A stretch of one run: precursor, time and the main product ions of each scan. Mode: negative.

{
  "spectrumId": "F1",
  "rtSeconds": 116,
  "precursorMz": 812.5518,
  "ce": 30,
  "peaks": [[738.5062, 1.9], [752.5577, 5.0], [753.5215, 0.6], [780.5264, 0.5], [785.5432, 9.9], [812.5549, 100.0]]
}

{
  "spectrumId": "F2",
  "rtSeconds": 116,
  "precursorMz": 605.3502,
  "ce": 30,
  "peaks": [[490.3296, 57.4], [518.3115, 5.5], [560.3303, 5.3], [578.3414, 100.0], [605.3485, 29.7]]
}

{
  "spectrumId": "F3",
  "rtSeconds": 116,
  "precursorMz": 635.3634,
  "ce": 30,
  "peaks": [[283.2629, 3.2], [558.3113, 5.7], [576.3331, 5.4], [608.3568, 100.0], [610.5986, 4.3], [635.3715, 90.3]]
}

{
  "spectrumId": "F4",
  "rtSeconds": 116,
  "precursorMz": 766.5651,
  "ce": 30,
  "peaks": [[255.2276, 1.0], [303.2353, 18.2], [317.2365, 2.8], [462.3311, 3.3], [563.4972, 0.7], [612.2919, 3.8], [692.4324, 0.8], [692.4749, 1.6], [766.5607, 100.0]]
}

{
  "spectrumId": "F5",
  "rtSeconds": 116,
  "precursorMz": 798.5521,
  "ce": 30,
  "peaks": [[275.1930, 7.5], [466.3308, 7.8], [609.2072, 4.5], [683.5097, 26.0], [713.5320, 29.0], [724.5292, 100.0], [724.5701, 4.9], [724.5814, 12.2], [724.6381, 4.9], [766.5744, 10.0], [771.5148, 15.1], [771.5372, 59.0], [798.5440, 74.1]]
}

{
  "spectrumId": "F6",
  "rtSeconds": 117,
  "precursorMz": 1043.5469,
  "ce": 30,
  "peaks": [[397.1306, 0.6], [655.3319, 1.5], [705.4833, 2.5], [706.4990, 1.5], [707.3563, 3.8], [749.5383, 4.7], [764.5544, 1.4], [764.5820, 3.1], [794.5767, 0.8], [868.6255, 2.1], [983.5541, 2.7], [1043.5386, 100.0]]
}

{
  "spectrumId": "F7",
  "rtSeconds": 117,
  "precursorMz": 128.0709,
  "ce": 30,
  "peaks": [[76.9720, 100.0]]
}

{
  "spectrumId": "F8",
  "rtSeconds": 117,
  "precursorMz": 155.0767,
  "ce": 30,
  "peaks": [[59.0142, 100.0], [76.9701, 4.0]]
}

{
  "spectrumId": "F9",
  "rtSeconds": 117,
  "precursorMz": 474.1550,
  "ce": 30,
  "peaks": [[234.0327, 6.9], [253.0867, 17.9], [258.1211, 3.6], [281.2435, 100.0], [281.2859, 3.8]]
}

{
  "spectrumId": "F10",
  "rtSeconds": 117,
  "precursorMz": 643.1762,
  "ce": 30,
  "peaks": [[607.2086, 100.0]]
}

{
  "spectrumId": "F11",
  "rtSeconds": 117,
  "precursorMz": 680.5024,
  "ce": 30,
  "peaks": [[377.2238, 3.3], [531.1631, 9.8], [653.4964, 100.0], [653.5836, 4.3], [680.5002, 73.2]]
}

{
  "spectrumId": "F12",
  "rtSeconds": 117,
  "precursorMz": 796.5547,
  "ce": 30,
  "peaks": [[283.2663, 4.5], [305.2449, 2.3], [466.3332, 5.8], [607.1740, 4.9], [711.4771, 7.1], [722.4902, 3.6], [722.5220, 10.8], [736.5309, 5.4], [755.5516, 16.5], [755.5860, 13.8], [769.5207, 26.0], [769.5575, 13.0], [778.4942, 9.3], [796.5598, 100.0]]
}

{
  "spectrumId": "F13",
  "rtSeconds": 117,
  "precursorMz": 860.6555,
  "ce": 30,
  "peaks": [[327.2252, 11.9], [328.2285, 28.8], [697.4572, 17.4], [739.5108, 31.3], [740.5027, 20.9], [741.5188, 14.9], [741.5303, 20.9], [750.5456, 48.1], [780.5716, 12.3], [785.5673, 21.5], [786.5721, 100.0], [798.5601, 9.3], [828.5904, 15.8], [860.6670, 12.9]]
}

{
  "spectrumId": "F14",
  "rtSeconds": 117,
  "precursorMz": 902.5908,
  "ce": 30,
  "peaks": [[72.9949, 3.1], [75.0117, 3.5], [103.0025, 11.2], [255.2344, 6.5], [327.2313, 8.1], [341.2360, 7.6], [739.5134, 100.0], [739.5636, 8.9], [740.5059, 30.1], [740.5417, 4.5], [783.5729, 6.9], [798.5665, 10.4], [798.5969, 34.7], [902.5886, 73.7]]
}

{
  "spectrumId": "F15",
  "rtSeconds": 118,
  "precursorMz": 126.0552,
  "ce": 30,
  "peaks": [[42.0004, 100.0]]
}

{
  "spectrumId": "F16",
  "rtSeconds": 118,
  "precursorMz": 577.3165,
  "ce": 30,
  "peaks": [[61.9883, 7.2], [236.1003, 4.0], [339.0747, 24.2], [339.0904, 6.0], [341.0870, 7.3], [462.2957, 97.5], [490.2897, 14.5], [550.3116, 100.0], [550.3566, 9.2]]
}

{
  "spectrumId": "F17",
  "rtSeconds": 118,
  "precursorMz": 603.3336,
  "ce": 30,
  "peaks": [[126.0601, 9.1], [143.0698, 6.4], [148.0062, 6.5], [253.0884, 42.7], [289.1714, 25.1], [289.1897, 9.1], [307.1854, 14.1], [488.3065, 44.5], [488.3227, 23.8], [516.3152, 30.5], [558.3225, 19.1], [576.3002, 38.7], [576.3331, 100.0], [603.3259, 23.1]]
}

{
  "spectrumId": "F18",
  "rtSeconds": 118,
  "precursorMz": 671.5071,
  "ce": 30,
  "peaks": [[467.3929, 3.6], [467.4156, 2.4], [468.4113, 6.0], [535.1750, 12.1], [567.2025, 5.2], [669.3679, 1.4], [671.5089, 100.0]]
}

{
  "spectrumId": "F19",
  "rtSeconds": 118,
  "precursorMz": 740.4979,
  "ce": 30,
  "peaks": [[255.2355, 8.8], [327.2279, 10.0], [377.2469, 3.6], [537.4783, 74.7], [537.5021, 8.5], [627.2216, 62.2], [740.5057, 100.0]]
}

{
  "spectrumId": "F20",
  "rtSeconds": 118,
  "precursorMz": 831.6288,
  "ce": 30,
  "peaks": [[61.9880, 6.8], [684.4792, 6.7], [711.5302, 11.5], [754.5647, 21.2], [755.1714, 11.8], [757.5468, 17.6], [757.5762, 100.0], [757.6096, 20.0], [757.6414, 7.1], [769.5764, 16.7], [769.6046, 32.2], [779.5595, 7.2], [781.5872, 96.0], [831.6235, 26.0]]
}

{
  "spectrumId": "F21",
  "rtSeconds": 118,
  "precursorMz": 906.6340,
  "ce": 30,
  "peaks": [[141.0153, 68.8], [275.1988, 9.6], [488.3062, 64.0], [828.6136, 100.0], [831.5327, 50.1], [879.5784, 68.7]]
}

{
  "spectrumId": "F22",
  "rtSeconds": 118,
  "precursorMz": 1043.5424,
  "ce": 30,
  "peaks": [[87.0040, 0.9], [275.1982, 1.0], [276.0084, 4.2], [397.1306, 3.0], [655.3251, 3.6], [819.6181, 1.7], [870.5560, 3.0], [983.5729, 2.5], [1043.5549, 100.0]]
}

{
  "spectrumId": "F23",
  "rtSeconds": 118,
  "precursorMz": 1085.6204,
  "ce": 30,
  "peaks": [[126.0514, 16.7], [153.0601, 11.1], [153.0683, 9.2], [155.0833, 7.4], [931.5278, 100.0], [1043.5093, 96.2], [1043.5685, 14.4], [1085.6316, 9.8]]
}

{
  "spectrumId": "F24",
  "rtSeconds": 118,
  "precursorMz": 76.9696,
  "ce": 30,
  "peaks": [[59.9682, 100.0], [76.9701, 49.0]]
}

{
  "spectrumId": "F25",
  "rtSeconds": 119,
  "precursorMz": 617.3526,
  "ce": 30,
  "peaks": [[419.2560, 3.1], [540.3083, 6.4], [558.3209, 4.8], [590.3423, 100.0], [617.3596, 67.2]]
}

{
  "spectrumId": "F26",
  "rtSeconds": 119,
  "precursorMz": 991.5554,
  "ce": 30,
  "peaks": [[275.2023, 22.6], [397.1320, 13.3], [629.3140, 3.8], [655.3242, 63.1], [673.3456, 35.1], [675.3354, 3.9], [681.3409, 4.0], [931.5305, 100.0], [931.5883, 5.9]]
}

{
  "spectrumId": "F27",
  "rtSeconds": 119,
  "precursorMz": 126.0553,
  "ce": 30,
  "peaks": [[41.9998, 100.0]]
}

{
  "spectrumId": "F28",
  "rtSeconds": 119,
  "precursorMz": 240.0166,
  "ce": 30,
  "peaks": [[40.0230, 13.1], [41.9996, 17.9], [61.9919, 27.2], [71.0153, 19.4], [79.0179, 16.4], [79.9557, 31.0], [80.9678, 31.2], [85.0297, 21.3], [97.0282, 100.0], [113.0213, 19.6], [124.0376, 20.6], [136.9928, 37.8], [148.0387, 39.3], [180.0011, 27.9]]
}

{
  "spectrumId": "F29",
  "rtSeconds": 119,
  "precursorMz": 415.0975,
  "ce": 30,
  "peaks": [[59.0158, 4.1], [94.0652, 6.0], [138.0499, 3.1], [138.0566, 18.8], [182.0451, 100.0], [183.0957, 6.0]]
}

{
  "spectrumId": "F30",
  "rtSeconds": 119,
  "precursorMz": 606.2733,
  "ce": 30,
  "peaks": [[61.9878, 18.4], [491.3167, 61.6], [491.3352, 23.9], [546.3085, 4.2], [547.3224, 12.6], [579.3284, 88.5], [579.3518, 100.0]]
}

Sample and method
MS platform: ABI Sciex 6600 TripleTOF
Sample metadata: run type: pooled QC; method: HILIC, negative mode; sample source: holobiont; material: Holobiont; chromatography: HILIC; ACQUITY UPLC BEH Amide (100 x 2.1mm,1.7um)
Study: Lineage-Specific Thermal Tolerance Mechanisms in Stony and Soft Corals: Insights from Photophysiology and Metabolomics
